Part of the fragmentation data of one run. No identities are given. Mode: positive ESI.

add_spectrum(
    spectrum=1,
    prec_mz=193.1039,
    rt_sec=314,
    mz=np.array([89.0341, 107.0719, 130.9969, 135.0736, 147.1184, 152.0783, 170.0909, 174.9500, 182.1375, 187.9704]),
    intensity=np.array([744, 683, 573, 756, 671, 598, 744, 500, 1000, 695])
)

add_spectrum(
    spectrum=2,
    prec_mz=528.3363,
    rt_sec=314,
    mz=np.array([171.1355, 175.1078, 204.1730, 211.1424, 230.0612, 250.1687, 261.0279, 490.3629, 509.3923, 522.3336]),
    intensity=np.array([1000, 368, 406, 619, 503, 394, 374, 387, 406, 400])
)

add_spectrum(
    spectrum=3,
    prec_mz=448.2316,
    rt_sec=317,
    mz=np.array([134.0681, 145.0975, 158.1362, 220.0533, 274.0822, 290.1780, 297.1237, 409.1796, 413.2672, 415.2509]),
    intensity=np.array([832, 687, 675, 626, 650, 964, 626, 626, 614, 1000])
)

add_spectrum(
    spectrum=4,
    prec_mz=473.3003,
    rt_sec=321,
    mz=np.array([94.0762, 113.0189, 127.1105, 188.1354, 207.1436, 233.1592, 268.2623, 269.2740, 335.3240, 444.6772]),
    intensity=np.array([581, 648, 648, 695, 619, 723, 1000, 628, 619, 590])
)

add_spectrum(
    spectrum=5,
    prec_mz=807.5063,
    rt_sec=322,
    mz=np.array([126.0615, 222.0216, 268.2629, 269.2614, 282.2180, 290.2410, 393.3087, 394.3068, 437.1944, 807.5155]),
    intensity=np.array([108, 78, 118, 112, 97, 135, 1000, 176, 169, 81])
)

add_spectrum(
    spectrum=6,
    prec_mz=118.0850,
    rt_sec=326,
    mz=np.array([90.9444, 92.0149, 106.3778, 112.2910, 116.2069, 118.0850]),
    intensity=np.array([150, 197, 219, 178, 172, 1000])
)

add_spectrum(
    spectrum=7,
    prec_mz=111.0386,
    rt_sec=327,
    mz=np.array([87.5249, 88.0221, 90.5250, 90.5826, 96.0123, 99.5287, 100.2559, 108.5353, 109.5150]),
    intensity=np.array([471, 493, 1000, 436, 400, 507, 164, 243, 414])
)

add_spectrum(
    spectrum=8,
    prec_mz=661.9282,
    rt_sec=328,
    mz=np.array([95.0485, 133.1031, 140.0677, 199.1699, 200.1742, 315.1459, 363.1698, 422.1568, 542.3300, 653.4210]),
    intensity=np.array([316, 357, 306, 1000, 373, 321, 301, 337, 383, 554])
)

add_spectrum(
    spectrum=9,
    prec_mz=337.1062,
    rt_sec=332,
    mz=np.array([86.0637, 273.1911, 301.1743, 303.1889, 311.0341, 317.6814, 318.2095, 321.1525, 335.2194, 337.1095]),
    intensity=np.array([303, 333, 286, 238, 286, 357, 292, 310, 250, 1000])
)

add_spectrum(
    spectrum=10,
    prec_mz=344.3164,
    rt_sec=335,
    mz=np.array([95.0834, 149.0565, 151.0846, 163.0798, 173.1194, 183.8693, 271.2559, 309.2975, 311.1602, 326.2023]),
    intensity=np.array([576, 542, 695, 1000, 466, 500, 534, 483, 458, 458])
)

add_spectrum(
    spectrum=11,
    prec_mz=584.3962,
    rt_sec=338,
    mz=np.array([94.0685, 149.1313, 151.1140, 190.9474, 201.1590, 272.1079, 284.1882, 293.2184, 300.0816, 309.1927]),
    intensity=np.array([206, 217, 174, 228, 199, 228, 1000, 192, 224, 274])
)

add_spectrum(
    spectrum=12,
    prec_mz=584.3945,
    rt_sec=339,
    mz=np.array([149.0558, 191.1037, 227.1873, 277.1776, 284.1880, 285.1994, 286.1855, 339.2626, 549.3538, 555.1959]),
    intensity=np.array([283, 289, 428, 289, 1000, 572, 412, 294, 278, 392])
)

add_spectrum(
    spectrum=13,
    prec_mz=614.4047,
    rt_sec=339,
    mz=np.array([135.1150, 172.1267, 282.2758, 284.1861, 316.1874, 321.1555, 337.0993, 579.3748, 594.4127, 597.3503]),
    intensity=np.array([302, 292, 1000, 297, 421, 292, 307, 322, 282, 277])
)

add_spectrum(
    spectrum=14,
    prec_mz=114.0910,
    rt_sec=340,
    mz=np.array([114.0913, 114.1564]),
    intensity=np.array([1000, 108])
)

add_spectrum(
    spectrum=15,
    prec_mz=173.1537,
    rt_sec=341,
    mz=np.array([83.0493, 85.0980, 89.0584, 95.0852, 103.0774, 114.0885, 117.0870, 148.9758, 149.9406, 173.1514]),
    intensity=np.array([374, 236, 287, 362, 368, 396, 264, 506, 333, 1000])
)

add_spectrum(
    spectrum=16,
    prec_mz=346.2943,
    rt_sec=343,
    mz=np.array([97.0983, 104.0725, 125.1391, 131.9336, 135.0781, 149.0560, 261.0598, 273.1909, 290.9946, 346.2980]),
    intensity=np.array([397, 374, 385, 357, 330, 291, 318, 268, 313, 1000])
)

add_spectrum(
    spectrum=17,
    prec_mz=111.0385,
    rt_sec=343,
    mz=np.array([87.0012, 88.0258, 96.0092, 97.0102, 97.0277, 99.0132, 100.0350, 102.0332, 109.0204, 109.0370]),
    intensity=np.array([1000, 608, 680, 536, 640, 680, 544, 528, 624, 480])
)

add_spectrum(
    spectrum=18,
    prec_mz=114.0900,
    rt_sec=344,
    mz=np.array([113.9654, 114.0646, 114.0908, 114.1183, 114.1374]),
    intensity=np.array([88, 149, 1000, 174, 38])
)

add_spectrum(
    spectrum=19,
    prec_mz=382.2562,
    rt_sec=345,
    mz=np.array([99.0769, 199.1647, 201.1503, 280.0545, 342.2166, 349.2172, 360.1866, 363.2452, 380.2814, 382.2531]),
    intensity=np.array([353, 317, 329, 347, 353, 371, 401, 425, 329, 1000])
)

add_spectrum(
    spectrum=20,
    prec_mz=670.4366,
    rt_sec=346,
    mz=np.array([199.1679, 200.1760, 231.1747, 287.1715, 296.2023, 353.2370, 373.2354, 437.1585, 449.3035, 666.8395]),
    intensity=np.array([1000, 671, 400, 400, 497, 413, 400, 400, 419, 439])
)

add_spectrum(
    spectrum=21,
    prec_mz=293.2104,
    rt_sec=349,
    mz=np.array([132.0640, 135.1152, 151.1140, 160.0546, 177.0943, 189.1306, 215.1126, 223.1399, 276.2093, 293.2095]),
    intensity=np.array([244, 248, 226, 282, 252, 265, 201, 261, 325, 1000])
)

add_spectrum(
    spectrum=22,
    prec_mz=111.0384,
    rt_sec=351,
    mz=np.array([79.0206, 87.0068, 90.0951, 97.0279, 100.0331, 109.0142, 109.0287]),
    intensity=np.array([955, 625, 216, 1000, 625, 727, 455])
)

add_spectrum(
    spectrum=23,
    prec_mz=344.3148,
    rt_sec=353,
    mz=np.array([104.0734, 105.0451, 123.0310, 223.0002, 255.2290, 281.2637, 304.0444, 308.2216, 325.1540, 326.1341]),
    intensity=np.array([519, 442, 473, 496, 1000, 465, 442, 496, 558, 457])
)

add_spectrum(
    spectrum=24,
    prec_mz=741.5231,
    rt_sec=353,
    mz=np.array([100.0828, 201.1618, 215.1562, 225.0980, 233.0346, 382.2538, 445.1927, 479.0930, 599.2767, 634.8823]),
    intensity=np.array([149, 158, 194, 144, 144, 1000, 147, 144, 166, 154])
)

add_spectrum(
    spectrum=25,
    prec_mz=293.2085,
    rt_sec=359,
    mz=np.array([95.0873, 165.1188, 183.1753, 193.1319, 257.2147, 258.2123, 275.1601, 275.2233, 291.1960, 293.2119]),
    intensity=np.array([409, 365, 679, 387, 795, 496, 482, 1000, 467, 511])
)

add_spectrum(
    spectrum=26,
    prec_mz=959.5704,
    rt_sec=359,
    mz=np.array([253.2095, 275.2023, 335.1594, 349.1655, 350.2026, 355.1561, 399.1924, 489.9843, 577.3342, 919.5322]),
    intensity=np.array([1000, 690, 558, 690, 708, 690, 761, 566, 575, 602])
)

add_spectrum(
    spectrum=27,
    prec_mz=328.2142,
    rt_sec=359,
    mz=np.array([85.1036, 95.0815, 99.1126, 111.0410, 190.0830, 214.1019, 231.2295, 248.2526, 253.0823, 295.1807]),
    intensity=np.array([367, 475, 482, 381, 374, 453, 1000, 914, 374, 410])
)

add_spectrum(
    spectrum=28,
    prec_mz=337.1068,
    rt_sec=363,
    mz=np.array([151.1163, 199.0386, 205.1967, 221.1102, 253.2214, 292.1963, 297.2068, 301.2189, 308.8710, 327.1435]),
    intensity=np.array([639, 625, 1000, 778, 792, 708, 583, 847, 917, 875])
)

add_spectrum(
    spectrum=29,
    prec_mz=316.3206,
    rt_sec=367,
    mz=np.array([129.0926, 149.0544, 222.8043, 231.1055, 251.1662, 268.2963, 280.2676, 298.3116, 298.9564, 316.3202]),
    intensity=np.array([474, 532, 436, 474, 353, 436, 378, 1000, 314, 545])
)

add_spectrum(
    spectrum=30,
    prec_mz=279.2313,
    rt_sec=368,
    mz=np.array([81.0685, 109.0246, 117.0742, 121.1004, 133.1031, 139.1376, 200.9081, 209.1527, 235.1759, 263.2389]),
    intensity=np.array([945, 904, 849, 808, 1000, 863, 822, 822, 904, 808])
)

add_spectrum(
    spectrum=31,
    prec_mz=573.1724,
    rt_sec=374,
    mz=np.array([83.0475, 89.0584, 150.0649, 155.0986, 193.0904, 217.0995, 409.8553, 525.1721, 537.3276, 573.1705]),
    intensity=np.array([112, 118, 110, 152, 107, 107, 139, 124, 131, 1000])
)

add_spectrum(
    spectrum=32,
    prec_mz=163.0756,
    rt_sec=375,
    mz=np.array([77.0370, 90.1063, 105.0336, 106.0354, 115.0524, 119.0483, 125.9944, 148.0793, 154.9895, 163.0731]),
    intensity=np.array([126, 43, 279, 93, 91, 107, 67, 144, 95, 1000])
)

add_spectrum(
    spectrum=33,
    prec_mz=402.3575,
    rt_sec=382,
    mz=np.array([93.0666, 163.0730, 283.0100, 283.2628, 284.2639, 317.2067, 319.1960, 369.1541, 400.3437, 402.3622]),
    intensity=np.array([212, 235, 182, 803, 782, 188, 247, 200, 309, 1000])
)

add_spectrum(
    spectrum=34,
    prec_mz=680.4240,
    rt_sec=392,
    mz=np.array([89.0602, 133.0852, 177.1140, 221.1311, 257.2464, 301.2699, 583.4296, 584.4307, 600.4711, 601.4643]),
    intensity=np.array([279, 398, 362, 208, 221, 182, 190, 212, 1000, 236])
)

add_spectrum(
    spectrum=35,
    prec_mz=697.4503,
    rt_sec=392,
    mz=np.array([117.0906, 133.0848, 177.1096, 265.1595, 267.1627, 309.1823, 522.8154, 600.4641, 601.4726, 602.4537]),
    intensity=np.array([400, 291, 363, 210, 200, 264, 185, 1000, 553, 190])
)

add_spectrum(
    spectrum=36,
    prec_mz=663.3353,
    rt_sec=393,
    mz=np.array([89.0772, 93.0666, 188.1257, 209.1166, 349.1581, 543.3815, 544.3871, 659.4196, 661.4335, 663.3353]),
    intensity=np.array([84, 74, 77, 75, 80, 129, 74, 77, 89, 1000])
)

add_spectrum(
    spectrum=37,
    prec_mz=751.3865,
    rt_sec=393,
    mz=np.array([89.0547, 171.1375, 281.2437, 367.2194, 631.4313, 649.4370, 650.4501, 671.5050, 749.3646, 751.3921]),
    intensity=np.array([86, 92, 120, 129, 170, 101, 92, 84, 88, 1000])
)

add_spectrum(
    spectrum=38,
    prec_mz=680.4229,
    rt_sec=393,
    mz=np.array([125.0813, 133.0868, 161.1478, 177.1603, 283.2776, 420.2841, 600.4651, 601.4683, 677.3985, 678.4804]),
    intensity=np.array([494, 583, 506, 436, 449, 461, 596, 1000, 468, 820])
)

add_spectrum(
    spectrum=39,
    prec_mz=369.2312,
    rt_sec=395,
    mz=np.array([89.0604, 107.0708, 188.0359, 221.1194, 269.1942, 283.2644, 290.2732, 323.9947, 324.9902, 351.2230]),
    intensity=np.array([165, 1000, 176, 182, 176, 154, 145, 156, 145, 154])
)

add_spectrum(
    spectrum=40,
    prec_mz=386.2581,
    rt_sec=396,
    mz=np.array([99.0830, 107.0728, 188.1273, 193.1955, 257.1530, 284.1986, 289.2693, 353.2712, 369.2340, 384.2425]),
    intensity=np.array([330, 634, 675, 356, 309, 340, 1000, 299, 299, 304])
)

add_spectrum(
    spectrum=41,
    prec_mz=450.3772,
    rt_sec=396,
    mz=np.array([83.0856, 136.0689, 145.1241, 167.1045, 181.0606, 211.1309, 289.2342, 306.2218, 413.2918, 440.2948]),
    intensity=np.array([550, 426, 1000, 504, 542, 450, 442, 504, 465, 481])
)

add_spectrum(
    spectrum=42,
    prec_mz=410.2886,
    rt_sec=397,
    mz=np.array([180.0349, 264.2172, 295.2799, 305.0714, 311.2556, 312.2586, 341.3021, 357.3029, 374.3047, 410.2918]),
    intensity=np.array([351, 351, 345, 309, 675, 706, 289, 417, 299, 1000])
)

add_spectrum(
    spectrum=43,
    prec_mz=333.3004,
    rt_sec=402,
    mz=np.array([91.0505, 113.1309, 121.1026, 131.0902, 149.0620, 151.0943, 215.1795, 223.2012, 241.2075, 315.2452]),
    intensity=np.array([414, 459, 428, 421, 1000, 474, 451, 421, 398, 391])
)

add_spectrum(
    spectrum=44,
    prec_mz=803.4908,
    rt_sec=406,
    mz=np.array([241.2154, 346.2039, 415.3593, 501.2458, 502.2431, 548.2719, 769.2983, 795.4422, 800.5693, 801.0081]),
    intensity=np.array([196, 187, 209, 1000, 282, 221, 209, 229, 257, 190])
)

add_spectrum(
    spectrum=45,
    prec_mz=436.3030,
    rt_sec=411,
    mz=np.array([89.0604, 151.1092, 184.0987, 205.1173, 240.1623, 383.1714, 419.3112, 421.3507, 434.2800, 436.3010]),
    intensity=np.array([222, 233, 233, 211, 256, 237, 211, 645, 204, 1000])
)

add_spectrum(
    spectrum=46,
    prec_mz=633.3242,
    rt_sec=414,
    mz=np.array([91.0487, 166.0936, 239.1559, 265.1015, 269.2500, 368.7259, 513.3757, 514.3841, 583.3830, 633.3227]),
    intensity=np.array([66, 60, 75, 69, 65, 60, 133, 76, 67, 1000])
)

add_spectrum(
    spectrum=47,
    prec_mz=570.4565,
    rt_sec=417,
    mz=np.array([89.0573, 127.1431, 133.0865, 221.1383, 255.2290, 448.5204, 487.3691, 553.4319, 555.4476, 570.4561]),
    intensity=np.array([321, 192, 589, 195, 260, 211, 279, 519, 192, 1000])
)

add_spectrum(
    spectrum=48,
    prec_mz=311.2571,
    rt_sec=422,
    mz=np.array([97.1042, 115.1144, 125.0969, 127.0701, 149.1288, 211.1539, 219.2195, 294.2934, 309.1367, 311.2541]),
    intensity=np.array([494, 364, 290, 278, 296, 284, 309, 383, 271, 1000])
)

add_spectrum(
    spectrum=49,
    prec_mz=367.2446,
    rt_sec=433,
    mz=np.array([156.9961, 167.1046, 201.0492, 201.1451, 207.1408, 217.0384, 273.2833, 309.1510, 365.2059, 367.2454]),
    intensity=np.array([50, 57, 57, 55, 52, 50, 106, 59, 67, 1000])
)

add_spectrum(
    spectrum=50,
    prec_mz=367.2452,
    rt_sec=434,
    mz=np.array([142.9394, 145.1216, 156.9786, 165.0806, 201.1453, 203.0478, 246.1323, 309.2733, 365.2684, 367.2452]),
    intensity=np.array([98, 96, 112, 124, 165, 98, 124, 108, 188, 1000])
)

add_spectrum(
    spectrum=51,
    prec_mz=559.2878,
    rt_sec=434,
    mz=np.array([140.0731, 257.0128, 265.1017, 281.0972, 303.9129, 439.3381, 479.3326, 479.3999, 515.2433, 559.2888]),
    intensity=np.array([54, 48, 46, 50, 53, 100, 48, 57, 45, 1000])
)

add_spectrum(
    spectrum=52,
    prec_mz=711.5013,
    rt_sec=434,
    mz=np.array([201.1437, 223.1334, 281.2540, 365.2686, 367.2470, 368.2497, 368.2950, 369.2506, 629.5078, 708.4896]),
    intensity=np.array([87, 59, 101, 133, 1000, 317, 81, 84, 62, 65])
)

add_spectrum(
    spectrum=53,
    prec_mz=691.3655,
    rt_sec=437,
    mz=np.array([153.0828, 237.1192, 267.1272, 297.2957, 347.2528, 571.4211, 572.4281, 660.5068, 682.4354, 691.3653]),
    intensity=np.array([56, 55, 56, 68, 85, 163, 71, 48, 48, 1000])
)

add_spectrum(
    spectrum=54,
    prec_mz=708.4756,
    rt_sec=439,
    mz=np.array([133.0853, 140.0772, 177.1094, 281.2462, 338.0049, 377.2655, 611.4841, 612.4748, 628.4968, 691.4601]),
    intensity=np.array([361, 239, 520, 1000, 223, 373, 293, 293, 605, 333])
)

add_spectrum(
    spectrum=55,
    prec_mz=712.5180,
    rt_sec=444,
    mz=np.array([281.2453, 282.2489, 297.2728, 310.2529, 417.2700, 470.7540, 633.4590, 702.4952, 709.4249, 712.5190]),
    intensity=np.array([1000, 354, 270, 208, 205, 198, 227, 292, 312, 705])
)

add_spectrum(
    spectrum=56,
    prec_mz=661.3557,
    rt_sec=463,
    mz=np.array([187.0966, 239.0862, 304.0897, 488.3579, 541.4097, 542.4081, 581.4069, 581.4520, 658.6021, 661.3547]),
    intensity=np.array([30, 38, 35, 30, 117, 76, 33, 29, 36, 1000])
)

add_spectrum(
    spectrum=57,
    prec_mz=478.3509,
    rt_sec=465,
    mz=np.array([125.0593, 237.2294, 251.0457, 251.2046, 252.0529, 296.0699, 363.1704, 419.2395, 431.8395, 478.3496]),
    intensity=np.array([62, 57, 96, 63, 61, 62, 57, 72, 112, 1000])
)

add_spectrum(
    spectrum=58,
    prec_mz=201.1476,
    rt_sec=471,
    mz=np.array([133.9783, 145.1286, 159.9488, 177.1973, 182.9889, 191.2249, 201.1472]),
    intensity=np.array([407, 320, 170, 196, 31, 31, 1000])
)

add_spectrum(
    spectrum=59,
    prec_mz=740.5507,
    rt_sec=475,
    mz=np.array([133.0870, 273.2669, 309.2782, 310.2811, 311.2801, 367.2755, 466.3517, 724.5440, 737.6411, 740.5509]),
    intensity=np.array([81, 74, 1000, 311, 175, 75, 77, 80, 64, 659])
)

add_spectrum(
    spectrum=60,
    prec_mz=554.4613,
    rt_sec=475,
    mz=np.array([177.1146, 223.0625, 225.0480, 285.0122, 299.0590, 301.2112, 371.1028, 537.4361, 538.4347, 554.4617]),
    intensity=np.array([406, 934, 579, 380, 469, 579, 882, 616, 402, 1000])
)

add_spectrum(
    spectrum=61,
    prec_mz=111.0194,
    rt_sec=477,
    mz=np.array([97.0104, 97.1181, 98.9604, 106.0112]),
    intensity=np.array([1000, 192, 411, 835])
)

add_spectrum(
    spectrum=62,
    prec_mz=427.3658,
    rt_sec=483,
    mz=np.array([110.1151, 133.0849, 149.1315, 151.1483, 154.1053, 190.0148, 203.1746, 225.1192, 255.2028, 417.3271]),
    intensity=np.array([1000, 825, 725, 750, 813, 750, 750, 900, 813, 775])
)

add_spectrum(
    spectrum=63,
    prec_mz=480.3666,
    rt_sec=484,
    mz=np.array([89.0574, 95.0875, 133.0850, 163.1478, 170.1171, 259.0990, 318.1851, 347.2112, 435.3701, 480.3656]),
    intensity=np.array([80, 87, 71, 73, 72, 73, 77, 82, 193, 1000])
)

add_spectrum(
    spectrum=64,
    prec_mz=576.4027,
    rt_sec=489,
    mz=np.array([101.0697, 120.9650, 122.0672, 134.9997, 175.0947, 311.2919, 312.2933, 318.1636, 568.3851, 571.3717]),
    intensity=np.array([211, 220, 302, 211, 220, 1000, 349, 214, 258, 242])
)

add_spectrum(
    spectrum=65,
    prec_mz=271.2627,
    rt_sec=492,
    mz=np.array([97.1024, 103.0721, 109.1036, 166.9299, 167.1329, 210.9607, 211.1455, 211.7670, 212.8126, 271.2664]),
    intensity=np.array([242, 292, 230, 34, 107, 219, 326, 219, 225, 1000])
)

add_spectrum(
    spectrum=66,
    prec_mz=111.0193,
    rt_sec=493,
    mz=np.array([92.9479, 97.0084, 100.0114, 101.0138, 107.0145, 108.8442, 108.9065, 111.0223]),
    intensity=np.array([328, 448, 1000, 432, 416, 192, 376, 536])
)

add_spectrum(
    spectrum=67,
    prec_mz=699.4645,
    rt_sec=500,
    mz=np.array([108.0885, 175.0948, 195.1292, 220.9333, 244.0970, 303.2065, 311.2958, 312.3010, 553.4749, 699.4673]),
    intensity=np.array([85, 88, 90, 85, 83, 84, 195, 124, 92, 1000])
)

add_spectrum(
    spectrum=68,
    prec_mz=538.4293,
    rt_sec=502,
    mz=np.array([89.0568, 102.0656, 127.1511, 133.0878, 191.0165, 283.1847, 524.1536, 535.3649, 536.5416, 538.4353]),
    intensity=np.array([406, 419, 706, 413, 387, 363, 400, 594, 438, 1000])
)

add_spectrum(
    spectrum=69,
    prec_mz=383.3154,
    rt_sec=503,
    mz=np.array([109.0995, 121.1004, 155.1385, 170.9972, 171.1038, 229.2029, 269.0769, 316.6763, 349.3407, 383.3176]),
    intensity=np.array([258, 326, 284, 237, 253, 242, 242, 284, 247, 1000])
)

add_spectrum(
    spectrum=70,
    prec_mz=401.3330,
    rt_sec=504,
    mz=np.array([123.0774, 141.0883, 169.0969, 187.1075, 187.1483, 229.1829, 241.2263, 291.2674, 365.3249, 384.3108]),
    intensity=np.array([1000, 644, 644, 892, 614, 981, 594, 703, 584, 872])
)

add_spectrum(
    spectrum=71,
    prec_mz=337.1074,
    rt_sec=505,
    mz=np.array([99.1147, 135.1245, 242.8469, 290.8323, 292.0608, 299.2731, 307.6673, 319.2887, 335.3095, 337.1038]),
    intensity=np.array([504, 597, 302, 193, 403, 462, 177, 302, 378, 1000])
)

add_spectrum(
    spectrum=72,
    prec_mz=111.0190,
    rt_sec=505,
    mz=np.array([99.5110, 100.0114, 100.9559, 108.5127]),
    intensity=np.array([488, 579, 355, 1000])
)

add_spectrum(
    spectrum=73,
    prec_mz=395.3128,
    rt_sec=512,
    mz=np.array([100.0711, 143.1076, 172.1195, 184.8847, 266.2444, 302.8297, 306.0380, 357.3563, 376.3184, 395.3120]),
    intensity=np.array([213, 198, 223, 172, 175, 182, 169, 169, 172, 1000])
)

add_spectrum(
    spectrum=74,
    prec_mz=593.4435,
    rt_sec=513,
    mz=np.array([102.0957, 133.0890, 177.1184, 201.0439, 212.1204, 449.3391, 583.3985, 584.9091, 585.4217, 587.4023]),
    intensity=np.array([457, 907, 550, 520, 488, 597, 457, 1000, 814, 558])
)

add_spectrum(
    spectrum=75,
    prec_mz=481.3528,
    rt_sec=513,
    mz=np.array([107.9709, 108.0825, 207.1068, 208.0577, 278.8360, 311.3004, 355.2700, 479.3495, 479.3563, 481.3485]),
    intensity=np.array([208, 208, 202, 190, 196, 309, 240, 335, 234, 1000])
)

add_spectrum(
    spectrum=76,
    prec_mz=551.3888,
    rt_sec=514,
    mz=np.array([97.0986, 131.0724, 177.1127, 210.1187, 221.1434, 414.7691, 418.8642, 532.3871, 549.3729, 551.3965]),
    intensity=np.array([213, 240, 228, 207, 258, 213, 204, 249, 1000, 521])
)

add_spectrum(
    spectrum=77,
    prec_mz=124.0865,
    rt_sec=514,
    mz=np.array([74.8545, 124.0865]),
    intensity=np.array([176, 1000])
)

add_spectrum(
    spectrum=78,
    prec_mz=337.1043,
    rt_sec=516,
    mz=np.array([162.9043, 196.9078, 212.0277, 212.2043, 227.0922, 291.9185, 292.8499, 303.3210, 320.2382, 337.1083]),
    intensity=np.array([267, 216, 267, 341, 324, 114, 125, 494, 278, 1000])
)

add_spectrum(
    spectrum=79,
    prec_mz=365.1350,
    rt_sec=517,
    mz=np.array([157.8842, 179.0869, 226.9395, 242.8379, 243.0920, 253.1651, 296.8676, 301.7029, 326.9179, 365.1310]),
    intensity=np.array([181, 185, 274, 190, 262, 242, 190, 230, 226, 1000])
)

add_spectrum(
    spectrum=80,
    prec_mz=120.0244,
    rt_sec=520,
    mz=np.array([102.0495, 109.0206, 111.0203]),
    intensity=np.array([379, 159, 1000])
)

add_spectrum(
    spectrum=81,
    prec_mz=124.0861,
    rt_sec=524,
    mz=np.array([102.7615, 124.0849]),
    intensity=np.array([27, 1000])
)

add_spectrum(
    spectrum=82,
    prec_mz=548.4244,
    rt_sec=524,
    mz=np.array([115.0749, 115.1117, 173.1528, 185.1270, 241.2109, 251.1811, 270.2193, 298.7472, 306.2776, 505.3506]),
    intensity=np.array([503, 731, 683, 524, 497, 1000, 717, 648, 510, 614])
)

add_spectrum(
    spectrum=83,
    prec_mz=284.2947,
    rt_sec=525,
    mz=np.array([80.9471, 93.0553, 113.1016, 186.1600, 206.9695, 213.1146, 228.9956, 251.1323, 261.8931, 284.2980]),
    intensity=np.array([389, 360, 400, 246, 263, 240, 320, 326, 263, 1000])
)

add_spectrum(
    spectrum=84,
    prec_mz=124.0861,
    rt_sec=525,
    mz=np.array([123.1151, 124.0334, 124.0863]),
    intensity=np.array([175, 526, 1000])
)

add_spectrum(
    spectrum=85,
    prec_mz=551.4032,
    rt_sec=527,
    mz=np.array([81.0295, 115.1108, 117.0904, 173.1512, 214.1564, 295.6936, 371.2307, 548.4188, 548.4609, 551.4056]),
    intensity=np.array([358, 1000, 540, 327, 461, 311, 350, 323, 402, 583])
)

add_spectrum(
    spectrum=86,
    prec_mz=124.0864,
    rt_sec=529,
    mz=np.array([114.0167, 124.0871]),
    intensity=np.array([118, 1000])
)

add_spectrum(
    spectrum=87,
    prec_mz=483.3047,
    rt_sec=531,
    mz=np.array([113.1332, 114.1356, 133.0850, 183.2086, 188.1315, 239.1347, 314.1098, 422.3987, 481.4823, 483.3055]),
    intensity=np.array([229, 364, 299, 234, 264, 229, 247, 342, 260, 1000])
)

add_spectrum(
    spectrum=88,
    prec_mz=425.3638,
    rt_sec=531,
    mz=np.array([90.9749, 168.1368, 187.0764, 205.1915, 242.8471, 242.9339, 253.1872, 407.3515, 411.3468, 425.3668]),
    intensity=np.array([500, 409, 573, 418, 555, 418, 573, 1000, 418, 636])
)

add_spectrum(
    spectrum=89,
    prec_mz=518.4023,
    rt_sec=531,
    mz=np.array([110.0693, 111.0430, 157.0857, 189.0953, 190.9093, 201.1098, 283.2628, 284.2619, 451.3684, 518.4081]),
    intensity=np.array([194, 248, 214, 197, 220, 310, 1000, 206, 192, 299])
)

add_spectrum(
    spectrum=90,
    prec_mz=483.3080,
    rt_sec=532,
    mz=np.array([158.9750, 169.1176, 219.1373, 236.0610, 245.0700, 280.8773, 303.3171, 419.3680, 466.4422, 483.3073]),
    intensity=np.array([295, 250, 260, 305, 300, 315, 295, 245, 270, 1000])
)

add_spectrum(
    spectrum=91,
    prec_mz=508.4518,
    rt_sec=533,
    mz=np.array([89.0634, 133.0835, 239.1498, 275.8493, 369.3714, 381.3321, 414.7740, 451.3633, 491.4263, 506.4556]),
    intensity=np.array([431, 362, 581, 374, 351, 569, 425, 368, 1000, 443])
)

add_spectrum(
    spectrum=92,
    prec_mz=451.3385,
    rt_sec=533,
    mz=np.array([125.0970, 179.1027, 180.1177, 301.2849, 346.8075, 354.2473, 358.2809, 405.3748, 425.8742, 451.3393]),
    intensity=np.array([167, 162, 167, 160, 220, 172, 172, 170, 157, 1000])
)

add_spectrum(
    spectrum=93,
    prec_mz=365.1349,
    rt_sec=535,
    mz=np.array([117.9622, 124.8481, 158.9649, 178.9988, 193.1459, 213.0069, 237.0945, 329.3120, 349.1844, 365.1366]),
    intensity=np.array([413, 476, 448, 406, 385, 357, 385, 371, 434, 1000])
)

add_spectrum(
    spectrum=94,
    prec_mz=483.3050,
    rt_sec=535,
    mz=np.array([121.1049, 169.1615, 175.0316, 181.0500, 186.1163, 237.2353, 245.1447, 284.8090, 417.0995, 483.3050]),
    intensity=np.array([526, 483, 491, 535, 535, 500, 526, 474, 491, 1000])
)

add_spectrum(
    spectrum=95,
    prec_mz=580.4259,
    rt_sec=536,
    mz=np.array([115.1111, 117.0896, 173.1525, 214.1528, 231.1962, 243.1775, 289.2348, 443.8601, 577.9460, 580.4247]),
    intensity=np.array([890, 1000, 815, 943, 643, 925, 445, 463, 538, 533])
)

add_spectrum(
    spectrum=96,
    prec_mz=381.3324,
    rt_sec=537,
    mz=np.array([175.9638, 191.1315, 208.9069, 216.9152, 264.8445, 358.2580, 358.9582, 361.1800, 363.2988, 381.3288]),
    intensity=np.array([234, 287, 278, 239, 244, 316, 215, 215, 225, 1000])
)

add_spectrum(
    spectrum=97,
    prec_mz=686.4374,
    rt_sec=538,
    mz=np.array([155.0665, 211.2089, 255.2343, 283.2617, 309.2696, 385.1080, 390.2550, 549.3804, 551.4026, 680.0525]),
    intensity=np.array([664, 759, 616, 1000, 712, 567, 558, 635, 827, 770])
)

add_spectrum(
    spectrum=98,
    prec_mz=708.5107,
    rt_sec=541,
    mz=np.array([157.1108, 309.2770, 327.0723, 383.1323, 551.3232, 607.3866, 663.4565, 705.9724, 706.4745, 708.5142]),
    intensity=np.array([417, 436, 494, 910, 654, 461, 1000, 481, 481, 705])
)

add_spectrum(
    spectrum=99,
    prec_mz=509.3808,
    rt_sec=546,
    mz=np.array([97.0611, 142.9362, 160.0845, 161.0746, 244.8363, 381.3250, 416.8067, 504.2780, 507.3405, 509.3817]),
    intensity=np.array([422, 471, 335, 340, 359, 534, 359, 359, 413, 1000])
)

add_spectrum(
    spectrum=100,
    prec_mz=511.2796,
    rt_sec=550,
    mz=np.array([94.0608, 95.0486, 101.0797, 116.0977, 133.1032, 142.9393, 323.9553, 465.3652, 509.4147, 511.2758]),
    intensity=np.array([172, 162, 176, 155, 191, 1000, 164, 169, 188, 210])
)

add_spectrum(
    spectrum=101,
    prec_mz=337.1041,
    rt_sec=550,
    mz=np.array([182.8976, 209.1340, 274.9289, 319.2460, 321.3237, 335.1974, 337.1039]),
    intensity=np.array([86, 201, 155, 183, 122, 147, 1000])
)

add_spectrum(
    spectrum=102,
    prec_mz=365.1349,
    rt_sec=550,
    mz=np.array([111.1165, 152.1029, 158.9599, 181.0553, 184.8871, 211.2061, 291.1205, 355.1120, 363.1815, 365.1393]),
    intensity=np.array([161, 158, 181, 197, 155, 158, 148, 168, 168, 1000])
)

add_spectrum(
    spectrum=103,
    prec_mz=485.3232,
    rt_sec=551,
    mz=np.array([97.1002, 255.1578, 284.8320, 291.1946, 325.2800, 377.0051, 451.3644, 465.4759, 483.3967, 485.3169]),
    intensity=np.array([230, 226, 259, 255, 214, 309, 292, 276, 259, 1000])
)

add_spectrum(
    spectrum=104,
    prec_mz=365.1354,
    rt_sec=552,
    mz=np.array([97.0728, 158.9616, 226.2177, 243.1006, 252.8703, 288.0923, 319.2774, 347.2975, 347.3344, 365.1360]),
    intensity=np.array([258, 279, 300, 279, 279, 232, 221, 268, 337, 1000])
)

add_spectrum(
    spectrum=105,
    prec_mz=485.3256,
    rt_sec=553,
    mz=np.array([89.0642, 129.0928, 148.9397, 185.1575, 247.2314, 287.0511, 315.1956, 369.3468, 482.6550, 485.3231]),
    intensity=np.array([118, 120, 139, 107, 126, 115, 115, 126, 109, 1000])
)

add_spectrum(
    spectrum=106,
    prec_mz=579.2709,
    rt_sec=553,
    mz=np.array([132.9840, 142.9384, 160.9537, 164.9205, 165.9246, 166.9135, 210.9266, 241.9741, 250.1469, 283.2779]),
    intensity=np.array([105, 172, 100, 1000, 102, 108, 198, 102, 102, 102])
)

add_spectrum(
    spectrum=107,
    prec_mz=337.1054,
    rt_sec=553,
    mz=np.array([80.0018, 100.0829, 164.9810, 193.0161, 225.0237, 295.2015, 319.2922, 337.1023]),
    intensity=np.array([146, 342, 262, 274, 37, 73, 189, 1000])
)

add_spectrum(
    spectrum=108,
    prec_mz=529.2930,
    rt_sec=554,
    mz=np.array([142.9365, 160.9485, 309.2768, 362.9353, 369.3510, 428.7670, 495.4016, 511.2747, 512.2923, 529.2864]),
    intensity=np.array([1000, 214, 197, 234, 286, 252, 290, 476, 197, 269])
)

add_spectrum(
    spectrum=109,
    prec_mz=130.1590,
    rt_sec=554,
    mz=np.array([108.8464, 111.0196, 116.9723, 130.1563]),
    intensity=np.array([160, 424, 219, 1000])
)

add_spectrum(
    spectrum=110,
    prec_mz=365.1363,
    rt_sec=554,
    mz=np.array([89.0643, 115.1125, 184.9090, 292.2345, 296.0975, 320.0604, 347.2883, 347.3189, 363.2881, 365.1357]),
    intensity=np.array([338, 439, 331, 388, 353, 288, 410, 345, 468, 1000])
)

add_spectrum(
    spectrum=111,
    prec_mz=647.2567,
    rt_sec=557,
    mz=np.array([142.9356, 164.9222, 210.9173, 232.9030, 236.9384, 255.9661, 256.9600, 281.2439, 511.2800, 576.4926]),
    intensity=np.array([628, 570, 430, 1000, 558, 448, 442, 372, 436, 494])
)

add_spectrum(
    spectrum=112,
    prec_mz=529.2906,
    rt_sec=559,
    mz=np.array([115.0740, 142.9382, 158.9138, 158.9700, 190.8954, 250.1470, 270.2390, 287.2129, 512.2857, 527.3997]),
    intensity=np.array([250, 1000, 269, 349, 307, 260, 255, 335, 443, 250])
)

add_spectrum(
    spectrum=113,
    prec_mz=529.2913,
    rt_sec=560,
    mz=np.array([137.1356, 142.9393, 143.1052, 167.1073, 205.2029, 223.9546, 254.2701, 511.2834, 512.2919, 513.2874]),
    intensity=np.array([280, 1000, 273, 254, 224, 239, 269, 549, 428, 242])
)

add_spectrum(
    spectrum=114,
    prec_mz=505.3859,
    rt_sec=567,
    mz=np.array([174.1283, 184.8911, 190.9066, 221.1581, 285.8201, 302.8608, 320.8825, 483.2629, 487.2654, 505.3828]),
    intensity=np.array([492, 754, 413, 413, 413, 405, 444, 492, 587, 1000])
)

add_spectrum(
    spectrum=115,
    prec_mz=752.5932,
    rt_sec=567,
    mz=np.array([111.0476, 171.1358, 172.1390, 175.1345, 200.1317, 256.2408, 283.2613, 367.3593, 367.4070, 639.7718]),
    intensity=np.array([266, 1000, 273, 349, 281, 234, 532, 353, 277, 302])
)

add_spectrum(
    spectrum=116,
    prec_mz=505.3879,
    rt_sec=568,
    mz=np.array([190.8956, 200.8607, 201.1539, 326.3037, 338.8942, 360.1992, 489.8492, 503.3826, 503.4763, 505.3889]),
    intensity=np.array([219, 175, 259, 195, 191, 167, 383, 223, 183, 1000])
)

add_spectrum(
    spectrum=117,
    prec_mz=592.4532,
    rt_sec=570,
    mz=np.array([121.0985, 144.1129, 305.0754, 321.8553, 381.3727, 383.3951, 386.3424, 482.3979, 590.5095, 592.4558]),
    intensity=np.array([148, 116, 122, 120, 130, 134, 130, 112, 134, 1000])
)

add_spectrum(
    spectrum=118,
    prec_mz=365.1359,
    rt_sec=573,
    mz=np.array([151.0993, 158.9624, 161.0116, 226.9451, 228.9500, 252.8797, 295.0921, 300.8087, 319.2921, 365.1356]),
    intensity=np.array([358, 351, 351, 311, 417, 324, 424, 358, 338, 1000])
)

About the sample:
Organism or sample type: Homo sapiens
Instrument: maXis
Study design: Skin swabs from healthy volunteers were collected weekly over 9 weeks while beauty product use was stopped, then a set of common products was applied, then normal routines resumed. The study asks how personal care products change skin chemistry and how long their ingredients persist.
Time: week 9
Treatment: personal products resumed
Clinical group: healthy
Method: C18 positive ESI, maXis Q-TOF
Material: skin swab, Face
Title: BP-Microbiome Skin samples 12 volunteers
